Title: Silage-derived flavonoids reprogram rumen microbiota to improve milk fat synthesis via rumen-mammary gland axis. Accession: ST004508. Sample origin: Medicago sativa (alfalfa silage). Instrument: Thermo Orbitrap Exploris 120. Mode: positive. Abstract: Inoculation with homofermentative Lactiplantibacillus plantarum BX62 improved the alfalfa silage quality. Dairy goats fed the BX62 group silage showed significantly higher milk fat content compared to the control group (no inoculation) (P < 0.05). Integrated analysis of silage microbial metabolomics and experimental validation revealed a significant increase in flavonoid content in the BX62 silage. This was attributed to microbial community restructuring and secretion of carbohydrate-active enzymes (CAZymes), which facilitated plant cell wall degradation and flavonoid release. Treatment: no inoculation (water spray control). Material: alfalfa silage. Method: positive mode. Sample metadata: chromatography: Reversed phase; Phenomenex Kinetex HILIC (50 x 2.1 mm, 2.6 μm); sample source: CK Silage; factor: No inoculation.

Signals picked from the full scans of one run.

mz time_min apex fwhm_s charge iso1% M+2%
319.1538 0.43 1.8e6 1 - - -
247.0580 0.43 1.6e6 3 - - -
299.1005 0.43 1.6e6 4 - - -
176.9997 0.43 1.6e6 2 - - -
416.2611 0.43 1.0e7 2 1 34 -
261.1446 0.43 9.1e6 4 1 16 -
144.0959 0.43 7.4e6 2 - - -
247.0127 0.43 6.6e6 3 - - -
137.0457 0.43 6.5e6 3 - - -
301.1434 0.43 6.4e6 2 - - -
182.0809 0.43 6.2e6 5 - - -
405.1549 0.43 4.6e6 3 - - -
93.0697 0.43 3.0e6 7 - - -
451.1969 0.43 2.9e6 2 - - -
389.1772 0.43 2.8e6 3 - - -
315.2282 0.43 2.4e6 4 - - -
435.2190 0.43 2.2e6 3 - - -
275.2080 0.43 1.6e6 2 - - -
263.1965 0.43 1.6e6 2 - - -
303.0862 0.43 1.5e6 7 - - -
457.1268 0.43 1.5e6 3 - - -
306.1484 0.43 1.5e6 4 - - -
391.1395 0.43 1.5e6 2 - - -
220.0371 0.43 1.3e6 3 - - -
135.1208 0.44 5.6e6 5 - - -
306.0598 0.44 4.7e6 3 - - -
227.0794 0.44 4.7e6 4 - - -
274.1301 0.44 4.5e6 2 - - -
148.0426 0.44 4.4e6 6 - - -
482.1550 0.44 4.0e6 3 - - -
268.1406 0.44 3.7e6 2 - - -
270.1340 0.44 3.6e6 7 - - -
241.1548 0.44 3.3e6 9 - - -
91.0541 0.44 2.9e6 9 - - -
160.0968 0.44 2.8e6 6 - - -
217.0020 0.44 2.8e6 2 - - -
441.1493 0.44 2.5e6 3 - - -
124.0391 0.44 1.8e6 5 - - -
285.1648 0.44 1.6e6 4 - - -
434.1810 0.44 1.5e6 2 - - -
418.2044 0.44 1.3e6 3 - - -
362.1299 0.44 1.3e6 3 - - -
406.1024 0.45 7.5e6 2 - - -
264.1443 0.45 6.3e6 2 - - -
133.0607 0.45 6.3e6 12 - - -
203.1391 0.45 6.1e6 4 - - -
308.1009 0.45 5.3e6 4 - - -
351.0598 0.45 5.1e6 10 - - -
289.1402 0.45 4.7e6 4 1 17 -
300.1555 0.45 4.6e6 3 - - -
341.2184 0.45 3.4e6 6 - - -
274.0601 0.45 3.3e6 4 - - -
466.1774 0.45 3.1e6 3 1 33 -
272.0443 0.45 2.8e6 4 - - -
302.1005 0.45 2.8e6 3 - - -
282.1914 0.45 2.6e6 2 - - -
272.1607 0.45 2.4e6 3 - - -
231.0270 0.45 2.1e6 5 - - -
248.1495 0.45 2.0e6 3 - - -
380.0970 0.45 1.9e6 2 - - -
260.1607 0.45 1.9e6 4 - - -
87.0934 0.45 1.9e6 3 - - -
258.0823 0.45 1.8e6 5 - - -
380.1223 0.45 1.8e6 4 - - -
289.1761 0.45 1.8e6 3 - - -
89.1151 0.45 1.8e6 3 - - -
176.0918 0.45 1.7e6 3 - - -
306.0323 0.45 1.5e6 2 - - -
342.1412 0.45 1.5e6 2 - - -
316.1867 0.45 1.5e6 4 - - -
203.0222 0.45 1.3e6 3 - - -
201.0244 0.45 6.4e6 3 - - -
390.1250 0.45 4.0e6 2 - - -
469.0870 0.45 3.4e6 2 - - -
393.0347 0.45 3.2e6 2 - - -
312.9637 0.45 2.9e6 2 - - -
285.0848 0.45 2.7e6 4 - - -
344.1819 0.45 2.3e6 3 - - -
444.0597 0.45 2.1e6 2 - - -
291.0568 0.45 1.8e6 3 - - -
322.1171 0.45 1.6e6 4 - - -
338.1118 0.45 1.6e6 5 - - -
469.3028 0.45 1.5e6 1 - - -
310.0541 0.45 1.4e6 4 - - -
430.9808 0.45 1.3e6 1 - - -
267.1342 0.45 1.3e6 2 - - -
249.0457 0.45 1.2e6 3 - - -
227.1027 0.46 1.0e7 3 1 13 -
194.9457 0.46 9.9e6 3 - - -
281.1498 0.46 9.5e6 3 1 20 -
267.1107 0.46 8.4e6 3 - - -
284.1606 0.46 7.6e6 3 - - -
342.1665 0.46 6.2e6 4 - - -
335.0828 0.46 6.0e6 4 1 23 -
364.1637 0.46 5.5e6 3 - - -
364.1866 0.46 5.0e6 2 1 23 -
170.0811 0.46 3.0e6 6 - - -
307.0338 0.46 2.7e6 11 - - -
113.0346 0.46 2.5e6 12 - - -
367.1979 0.46 2.3e6 3 - - -
361.0537 0.46 2.2e6 8 - - -
387.1621 0.46 2.1e6 3 - - -
453.1095 0.46 1.7e6 2 - - -
352.1274 0.46 1.6e6 4 - - -
407.2029 0.46 1.5e6 1 - - -
322.1505 0.46 1.5e6 3 - - -
277.0411 0.46 1.5e6 2 - - -
276.1083 0.46 1.4e6 2 - - -
256.0668 0.46 1.3e6 4 - - -
314.1713 0.46 8.0e6 3 1 14 -
182.0299 0.46 7.8e6 10 - - -
231.0714 0.46 5.7e6 9 1 15 -
120.0655 0.46 5.5e6 12 - - -
314.0640 0.46 4.3e6 2 - - -
194.0327 0.46 4.2e6 8 - - -
325.0799 0.46 3.0e6 3 - - -
201.0608 0.46 2.8e6 8 - - -
200.0405 0.46 1.8e6 6 - - -
330.2027 0.46 1.7e6 2 - - -
349.0988 0.46 1.7e6 2 - - -
284.1002 0.46 1.7e6 5 - - -
196.9438 0.46 1.6e6 2 - - -
413.1921 0.46 1.4e6 2 - - -
184.0276 0.46 1.4e6 9 - - -
242.0876 0.46 1.3e6 8 - - -
121.0694 0.47 3.5e6 6 - - -
323.1276 0.47 2.3e6 8 - - -
380.1578 0.47 1.7e6 4 - - -
157.0799 0.47 1.5e6 11 - - -
343.2073 0.47 1.5e6 3 - - -
245.0508 0.47 1.4e6 3 - - -
276.0666 0.47 1.4e6 3 - - -
291.0500 0.47 2.8e6 3 - - -
144.0958 0.47 2.0e6 3 - - -
362.1117 0.47 1.9e6 4 - - -
269.1263 0.47 1.5e6 3 - - -
110.0713 0.47 1.3e6 9 - - -
102.0549 0.48 4.4e6 12 - - -
459.0902 0.48 2.2e6 3 - - -
138.0969 0.48 1.7e6 6 - - -
123.0716 0.48 1.6e6 4 - - -
154.0348 0.48 1.4e6 7 - - -
164.0741 0.49 8.3e6 12 - - -
94.0450 0.49 4.6e6 6 - - -
98.0343 0.49 3.6e6 4 - - -
195.0614 0.49 2.9e6 5 - - -
119.0395 0.49 1.7e6 5 - - -
175.1440 0.49 1.7e6 13 - - -
189.1348 0.49 1.5e6 15 - - -
118.5658 0.49 2.9e6 4 - - -
71.0291 0.49 2.7e6 4 - - -
244.0406 0.49 1.4e6 3 - - -
74.0600 0.49 1.4e6 12 - - -
132.1085 0.50 7.3e6 5 - - -
74.5306 0.50 5.3e6 7 - - -
106.0413 0.50 4.2e6 8 - - -
82.0137 0.50 4.1e6 7 - - -
123.0404 0.50 2.8e6 6 - - -
83.0374 0.50 2.4e6 7 - - -
232.1029 0.50 1.3e6 4 - - -
74.0322 0.51 5.4e6 6 - - -
126.5546 0.51 3.4e6 5 - - -
102.0338 0.51 3.2e6 8 - - -
450.2456 0.51 3.0e6 3 1 38 -
83.5358 0.51 2.9e6 6 - - -
98.0524 0.51 2.4e6 5 - - -
91.0359 0.51 1.8e6 7 - - -
85.0178 0.51 1.6e6 7 - - -
229.0110 0.51 1.3e6 4 - - -
172.0454 0.51 1.2e6 6 - - -
165.0509 0.51 5.6e6 8 - - -
196.0371 0.51 5.2e6 6 - - -
466.2230 0.51 4.7e6 3 1 25 -
115.0466 0.51 4.7e6 5 - - -
158.0812 0.51 4.6e6 7 - - -
170.0124 0.51 3.8e6 7 - - -
137.0590 0.51 2.9e6 5 - - -
437.1776 0.51 2.8e6 5 1 32 -
74.0335 0.51 2.5e6 5 - - -
173.0658 0.51 2.2e6 8 - - -
211.0390 0.51 2.2e6 7 - - -
70.5143 0.51 1.9e6 7 - - -
307.1687 0.51 1.9e6 4 - - -
233.0787 0.51 1.8e6 3 - - -
350.1487 0.51 1.6e6 7 - - -
107.0310 0.51 1.5e6 6 - - -
336.0744 0.51 1.3e6 2 - - -
335.1280 0.52 8.4e6 3 1 17 -
82.0222 0.52 4.6e6 8 - - -
453.1550 0.52 4.1e6 5 1 30 -
484.2302 0.52 4.0e6 3 1 41 -
244.1657 0.52 2.8e6 32 - - -
246.1813 0.52 2.4e6 22 - - -
485.1807 0.52 1.7e6 3 - - -
200.0918 0.52 1.4e6 4 - - -
167.0521 0.52 1.4e6 6 - - -
350.1838 0.52 1.4e6 13 - - -
188.0230 0.52 1.4e6 7 - - -
500.2075 0.52 7.5e6 3 1 30 -
295.1654 0.52 6.1e6 4 1 18 -
